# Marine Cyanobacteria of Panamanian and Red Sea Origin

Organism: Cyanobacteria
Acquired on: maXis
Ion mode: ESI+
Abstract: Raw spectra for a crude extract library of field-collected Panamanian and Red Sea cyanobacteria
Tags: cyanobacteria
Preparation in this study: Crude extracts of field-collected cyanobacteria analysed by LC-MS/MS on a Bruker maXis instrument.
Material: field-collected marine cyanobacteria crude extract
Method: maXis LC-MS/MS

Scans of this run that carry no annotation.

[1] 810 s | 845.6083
**High** 565.2468 843.5432 845.6115
**Mid** 279.0887 297.0948 503.2436 504.2520 521.2581 522.2525 564.2413 566.2463 571.2277 673.4643 674.4647 733.4883 785.5881 786.5933 842.6475 843.6342
**Low** 189.0745 280.0885 734.4868

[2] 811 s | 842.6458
**High** 279.0865 503.2439 565.2408 673.4694 733.4900 842.6475
**Mid** 207.1019 235.0992 297.0974 329.2110 504.2486 567.2863 587.4570 618.3923 621.3633 734.4937 783.5778 783.7139 785.5933 786.5933 839.6685 840.6357

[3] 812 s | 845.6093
**High** 845.6093
**Mid** 279.0869 280.0892 297.0980 503.2470 561.3401 565.2440 673.4628 733.4856 734.4960 785.5838 786.5961 842.6465 843.5437 843.6483
**Low** 235.0984 261.0717 566.2480 621.3567 674.4742 735.5083 783.5751

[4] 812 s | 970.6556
**High** 970.6569
**Mid** 100.0744 146.1149 307.2286 308.1684 336.1559 354.1710 372.1815 382.1624 400.1749 418.1863 419.1919 590.3687 715.4130 798.5154 910.6317 912.6392 955.6315 967.5938 967.6860 968.6045 968.6301

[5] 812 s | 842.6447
**High** 235.0958 279.0832 503.2435 565.2427 785.5848 842.6448
**Mid** 251.0901 261.0701 280.0911 297.0969 504.2421 566.2458 604.4665 673.4601 730.5215 733.4795 734.4868 734.5289 735.4924 786.5919 839.6781 840.6605

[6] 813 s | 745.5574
**High** 434.1236 435.1244 745.5582
**Mid** 95.0829 167.0356 313.2723 354.2398 390.1335 392.1344 436.1221 437.1221 521.3093 522.2985 633.4293 634.4367 635.4348 709.3812 741.4736 743.5093 743.5420 743.6062
**Low** 391.1441

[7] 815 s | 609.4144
**High** 609.4154
**Mid** 354.2528 441.2281
**Low** 107.0873 142.9334 283.2628 340.3191 369.2109 370.2458 575.7834 605.4406 606.1538 606.4224 607.5351

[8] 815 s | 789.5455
**High** 789.5514
**Mid** 235.0919 505.2892 674.4605 677.4265 678.4296 786.5856 787.5883
**Low** 128.1074 207.1072 279.0915 354.2469 394.1859 464.2642 548.3813 565.2981 616.5146 679.4620 767.5645 785.5537 785.5935 786.9373

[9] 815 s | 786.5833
**High** 279.0906 677.4223 784.6385 786.5869
**Mid** 236.1051 278.2133 280.0843 363.2361 369.2664 505.2776 506.2667 548.3946 562.3334 565.3050 617.4021 617.4141 672.4527 674.4543 675.4686 678.4347 783.3917 784.5801

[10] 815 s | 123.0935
**High** 103.9554 105.9524 106.0653 107.0717 123.0958
**Mid** 92.0484 93.0576

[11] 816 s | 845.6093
**High** 845.6132
**Mid** 279.0871 297.0995 673.4653 733.4867 734.4934 785.5919 786.5896 842.6494 843.6479
**Low** 207.1046 217.0826 235.0976 251.0896 261.0789 280.0893 305.1740 561.3416 565.2479 621.3589 674.4677 787.6050

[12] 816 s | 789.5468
**High** 789.5494
**Mid** 235.0968 261.0819 279.0884 280.0878 297.0957 677.4247 678.4338 729.5251 730.5245 786.5884 787.5950
**Low** 122.0974 207.1019 298.1012 393.1603 395.1768 562.3369 565.3011 617.4061 618.4040 731.5463

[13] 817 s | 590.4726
**High** 590.4750
**Mid** 134.0976 333.2480 420.3137 587.3615 587.4157 587.5159 588.2194 588.4296 588.4769

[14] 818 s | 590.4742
**High** 590.4735
**Mid** 219.0910 348.2469 587.3545 587.4091 587.5500 587.7281 588.2912 588.4135 588.4969 588.5433 588.9004

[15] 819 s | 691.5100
**High** 689.4969 691.5101
**Mid** 354.2507 467.2643 577.3730 579.3831 580.3828 689.6022
**Low** 159.0497 188.0494 236.2333 296.2473 352.2747 355.2487 465.2387 466.2425 581.3912 582.3965 668.9312 687.5201 688.3406 688.4837

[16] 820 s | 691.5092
**High** 689.5038 691.5123
**Mid** 340.2349 354.2468 465.2443 467.2508 577.3679 579.3878 580.3947 581.3911 688.4578
**Low** 122.1040 145.1031 236.2424 388.2031 390.2634 407.2366 449.2513 578.3665 631.2891 689.3382

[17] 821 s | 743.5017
**High** 340.2306 354.2455 355.2479 372.2025 523.3160 635.4502 740.5485 741.5165 743.5057
**Mid** 121.1083 147.1249 149.1370 241.0725 254.2546 294.2320 306.1099 341.2336 380.3153 483.3585 633.4402 739.6259 741.5760

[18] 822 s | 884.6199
**High** 884.6217
**Mid** 146.1231 282.1488 284.1610 302.1747 310.1405 318.1624 328.1533 356.1470 374.1595 375.1614 448.2285 533.2692 606.2459 609.2776 712.4740 738.9893 772.4976 775.5117 824.5976 881.6271 882.5837

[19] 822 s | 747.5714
**High** 747.5731
**Mid** 354.2476 368.2523 635.4528 636.4458 744.4691 744.5618 745.5506
**Low** 228.2291 340.2763 356.2475 379.1931 380.3177 469.3111 489.2516 521.3091 523.3368 524.3265 632.5522 709.3719 744.5220 745.4811

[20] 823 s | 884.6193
**High** 374.1596 884.6204
**Mid** 122.0977 235.0897 302.1782 307.0823 328.1502 330.1650 392.1736 591.2563 609.2685 714.4859 772.4899 775.5327 824.5920 825.5985
**Low** 284.1659 300.1534 301.1657 713.4889 826.5991 882.6039

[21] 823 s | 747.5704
**High** 354.2454 747.5700
**Mid** 179.1432 313.2799 331.2920 333.1602 341.2370 342.2364 355.2469 356.2509 434.1179 523.3145 634.4280 635.4484 635.5391 636.4453 709.3808 710.3791 744.0481 744.5082 745.4918 745.5612

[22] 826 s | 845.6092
**High** 279.0875 845.6145
**Mid** 207.1026 297.0987 673.4715 674.4671 733.4869 785.5914 786.5975 842.6442 843.6561
**Low** 189.0923 217.0870 233.0823 235.1008 251.0880 280.0878 298.0991 561.3392 562.3534 734.4947 843.5582

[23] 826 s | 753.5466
**High** 753.5503
**Low** 105.0067 368.2610 441.3008 498.3198 545.2111 709.4041 710.3755 750.5051 751.5649 751.7477

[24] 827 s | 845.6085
**High** 279.0874 845.6149
**Mid** 280.0929 297.1008 298.1007 561.3430 673.4668 733.4839 785.5973 786.5978 842.5574 842.6557 843.6474
**Low** 207.1018 233.0804 235.0940 251.0909 261.0762 305.1719 674.4742 734.4841 787.5943

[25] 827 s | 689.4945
**High** 188.0549 689.5027
**Mid** 135.0468 261.0407 307.3456 354.2451 390.2471 405.3478 407.2377 447.2406 455.2993 465.2474 466.2515 467.2557 577.3725 578.3711 579.3790 652.3597 686.4875 687.4744 687.5179

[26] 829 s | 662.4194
**High** 406.1807 407.1823 662.4210
**Mid** 134.0945 188.0480 247.2199 294.1553 364.2972 368.2495 383.1544 408.1865 448.3465 633.3329 659.4561 659.4963 660.4700

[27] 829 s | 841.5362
**High** 261.0755 279.0850 297.0947 733.5002 785.5886 841.5404
**Mid** 186.1254 189.0876 207.0989 233.0797 235.0937 251.0927 280.0897 406.2936 449.2414 472.2497 561.3409 673.4623 674.4592 730.5153 763.6108 838.7661

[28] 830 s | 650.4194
**High** 394.1796 395.1841 650.4182
**Mid** 239.0411 251.2530 354.2426 396.1868 647.4341 648.4379 648.6159
**Low** 180.1010

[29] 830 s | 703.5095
**High** 591.3806 703.5118
**Mid** 367.1409 374.2373 390.2368 391.2371 446.1230 447.1242 448.1118 449.1219 451.0768 479.2650 480.2700 592.3831 593.3837 623.8728 666.3494 699.5919 701.5436
**Low** 219.0956 388.2305 700.4930

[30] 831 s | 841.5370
**High** 279.0867 297.0967 733.4825 841.5385
**Mid** 189.0960 207.1018 217.0865 233.0777 261.0777 280.0865 298.0966 472.2520 503.2391 559.2753 561.3403 564.2347 566.2454 673.4639 785.5904 786.5807 839.5228 839.6735
